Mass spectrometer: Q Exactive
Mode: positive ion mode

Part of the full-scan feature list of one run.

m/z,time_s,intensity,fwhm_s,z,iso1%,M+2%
131.962,191,2.9e5,50,-,-,-
435.054,191,2.6e5,12,-,-,-
220.894,191,2.6e5,42,-,-,-
508.705,191,1.9e5,34,-,-,-
588.139,191,1.8e5,7,-,-,-
276.076,191,1.5e5,7,-,-,-
600.175,191,1.4e5,10,-,-,-
253.943,191,1.4e5,43,-,-,-
434.057,191,1.3e5,19,-,-,-
137.071,191,1.2e5,33,-,-,-
396.130,191,1.2e5,10,-,-,-
610.667,191,1.0e5,19,-,-,-
633.125,191,9.8e4,7,-,-,-
434.801,191,9.5e4,34,-,-,-
363.108,191,9.5e4,9,-,-,-
277.072,192,5.1e5,12,-,-,-
483.167,192,4.2e5,9,-,-,-
133.049,192,3.7e5,15,-,-,-
255.033,192,3.6e5,25,-,-,-
628.168,192,3.2e5,12,-,-,-
294.098,192,3.0e5,12,-,-,-
422.157,192,2.8e5,12,-,-,-
157.170,192,2.7e5,46,-,-,-
277.015,192,2.6e5,31,-,-,-
680.575,192,2.5e5,36,-,-,-
657.179,192,2.5e5,27,-,-,-
330.084,192,2.5e5,9,-,-,-
366.155,192,1.9e5,10,-,-,-
519.738,192,1.9e5,33,-,-,-
336.109,192,1.7e5,22,-,-,-
567.135,192,1.6e5,31,-,-,-
342.134,192,1.6e5,12,-,-,-
347.054,192,1.6e5,13,-,-,-
587.141,192,1.6e5,7,-,-,-
773.503,192,1.6e5,28,-,-,-
249.077,192,1.5e5,16,-,-,-
461.683,192,1.5e5,31,-,-,-
428.105,192,1.3e5,9,-,-,-
414.141,192,1.3e5,25,-,-,-
447.130,192,1.2e5,9,-,-,-
477.091,192,1.2e5,61,-,-,-
312.077,192,1.2e5,10,-,-,-
540.155,192,1.2e5,10,-,-,-
231.067,192,1.1e5,15,-,-,-
398.146,192,1.1e5,15,-,-,-
350.088,192,9.7e4,36,-,-,-
352.121,192,7.4e4,9,-,-,-
682.573,194,3.6e5,36,-,-,-
432.802,194,3.1e5,39,-,-,-
684.571,194,2.7e5,33,-,-,-
222.892,194,2.6e5,43,-,-,-
423.141,194,2.6e5,12,-,-,-
374.748,194,2.6e5,37,-,-,-
370.752,194,2.3e5,34,-,-,-
589.645,194,2.2e5,37,-,-,-
521.736,194,1.6e5,36,-,-,-
686.569,194,1.5e5,34,-,-,-
347.144,194,1.4e5,24,-,-,-
129.035,194,1.4e5,13,-,-,-
627.172,194,1.3e5,18,-,-,-
368.099,194,1.2e5,34,-,-,-
235.817,194,1.1e5,48,-,-,-
331.724,194,1.0e5,36,-,-,-
517.739,194,9.7e4,25,-,-,-
350.037,194,9.7e4,27,-,-,-
144.937,194,9.7e4,27,-,-,-
660.196,194,9.4e4,16,-,-,-
235.897,194,9.1e4,19,-,-,-
862.436,194,8.4e4,18,-,-,-
377.848,194,8.3e4,7,-,-,-
284.294,194,7.1e4,10,-,-,-
428.806,195,2.6e5,39,-,-,-
275.087,195,2.3e5,21,-,-,-
512.159,195,2.0e5,15,-,-,-
149.071,195,1.2e5,31,-,-,-
139.087,195,9.6e4,16,-,-,-
277.952,195,9.3e4,43,-,-,-
219.067,195,8.9e4,7,-,-,-
395.146,197,3.4e5,15,-,-,-
515.079,197,2.0e5,91,-,-,-
153.859,197,2.0e5,45,-,-,-
318.086,197,1.4e5,16,-,-,-
84.508,197,9.2e4,9,-,-,-
189.087,197,7.2e4,21,-,-,-
151.060,197,6.4e4,12,-,-,-
319.083,198,5.6e5,19,-,-,-
458.093,198,3.0e5,30,-,-,-
457.097,198,1.9e5,16,-,-,-
211.913,198,1.7e5,43,-,-,-
771.505,198,1.6e5,33,-,-,-
426.104,198,1.5e5,21,-,-,-
159.046,198,1.3e5,16,-,-,-
375.049,198,1.1e5,12,-,-,-
142.050,198,9.7e4,42,-,-,-
195.890,198,9.1e4,10,-,-,-
347.078,198,8.8e4,10,-,-,-
608.670,198,6.2e4,12,-,-,-
152.071,199,2.3e5,19,-,-,-
144.988,199,1.8e5,45,-,-,-
409.126,199,1.7e5,25,-,-,-
146.118,199,1.5e5,31,-,-,-
445.076,199,1.4e5,39,-,-,-
201.056,199,1.0e5,15,-,-,-
298.847,199,1.0e5,31,-,-,-
233.927,201,2.4e5,21,-,-,-
133.960,201,1.4e5,50,-,-,-
298.096,201,7.6e4,36,-,-,-
100.039,202,3.2e5,25,-,-,-
95.060,202,2.9e5,21,-,-,-
145.979,202,2.1e5,59,-,-,-
216.019,202,1.8e5,13,-,-,-
304.951,202,1.8e5,15,-,-,-
245.076,202,1.7e5,22,-,-,-
306.950,202,1.6e5,18,-,-,-
353.936,202,1.4e5,68,-,-,-
287.056,202,9.6e4,12,-,-,-
233.930,202,9.4e4,9,-,-,-
161.056,202,8.3e4,12,-,-,-
486.089,202,8.2e4,10,-,-,-
153.066,202,7.0e4,28,-,-,-
167.082,204,4.8e5,30,-,-,-
202.071,204,3.3e5,34,-,-,-
340.104,204,1.5e5,31,-,-,-
395.882,204,1.3e5,13,-,-,-
271.044,204,1.1e5,27,-,-,-
223.101,204,1.1e5,21,-,-,-
302.098,204,1.0e5,37,-,-,-
219.097,204,1.0e5,19,-,-,-
157.135,204,1.0e5,19,-,-,-
377.848,204,9.7e4,10,-,-,-
236.008,204,9.5e4,12,-,-,-
269.074,204,8.9e4,18,-,-,-
400.243,204,7.6e4,9,-,-,-
441.124,204,7.5e4,16,-,-,-
193.143,204,7.2e4,34,-,-,-
101.071,205,2.1e5,48,-,-,-
463.049,205,1.3e5,18,-,-,-
230.066,205,1.3e5,54,-,-,-
399.113,205,1.0e5,15,-,-,-
279.950,205,9.9e4,34,-,-,-
130.086,205,8.8e4,39,-,-,-
123.100,205,7.7e4,37,-,-,-
248.076,205,6.7e4,6,-,-,-
176.055,207,7.7e4,37,-,-,-
270.315,207,7.1e4,15,-,-,-
150.076,208,2.2e5,33,-,-,-
234.077,208,1.8e5,25,-,-,-
397.113,208,1.4e5,31,-,-,-
114.091,208,1.1e5,58,-,-,-
288.076,208,6.7e4,7,-,-,-
289.072,210,3.3e5,19,-,-,-
174.076,210,2.2e5,51,-,-,-
218.102,210,1.2e5,45,-,-,-
602.240,210,9.5e4,21,-,-,-
192.159,210,9.1e4,36,-,-,-
213.160,210,8.9e4,40,-,-,-
386.086,210,8.0e4,10,-,-,-
131.034,210,7.6e4,12,-,-,-
139.050,210,6.8e4,12,-,-,-
171.076,211,4.0e5,46,-,-,-
231.097,211,2.5e5,27,-,-,-
168.066,211,2.2e5,18,-,-,-
150.113,211,1.2e5,25,-,-,-
159.040,211,9.1e4,6,-,-,-
189.059,213,1.4e5,64,-,-,-
138.091,213,1.2e5,36,-,-,-
74.096,213,1.0e5,71,-,-,-
223.092,213,9.5e4,49,-,-,-
119.090,213,8.8e4,74,-,-,-
207.124,213,7.7e4,28,-,-,-
212.164,213,7.0e4,13,-,-,-
234.133,213,6.5e4,19,-,-,-
218.085,216,9.2e4,12,-,-,-
509.130,216,8.9e4,27,-,-,-
145.030,216,8.7e4,28,-,-,-
344.117,216,8.2e4,34,-,-,-
75.055,216,6.8e4,28,-,-,-
686.191,217,1.6e5,21,-,-,-
343.063,217,1.2e5,51,-,-,-
508.075,217,8.5e4,31,-,-,-
197.056,219,1.5e5,21,-,-,-
433.331,219,9.3e4,107,-,-,-
213.087,219,9.2e4,34,-,-,-
84.508,219,8.6e4,13,-,-,-
243.097,219,7.6e4,12,-,-,-
155.045,220,1.9e5,39,-,-,-
337.128,220,1.7e5,19,-,-,-
180.022,220,1.6e5,19,-,-,-
164.143,220,1.0e5,59,-,-,-
260.076,220,9.1e4,33,-,-,-
156.066,220,7.7e4,36,-,-,-
300.201,220,5.1e4,12,-,-,-
343.113,222,4.2e5,48,-,-,-
180.076,222,1.6e5,36,-,-,-
272.087,222,9.9e4,18,-,-,-
392.130,222,9.6e4,30,-,-,-
128.071,222,7.8e4,22,-,-,-
229.082,222,7.6e4,15,-,-,-
488.178,222,7.6e4,9,-,-,-
780.587,222,7.2e4,22,-,-,-
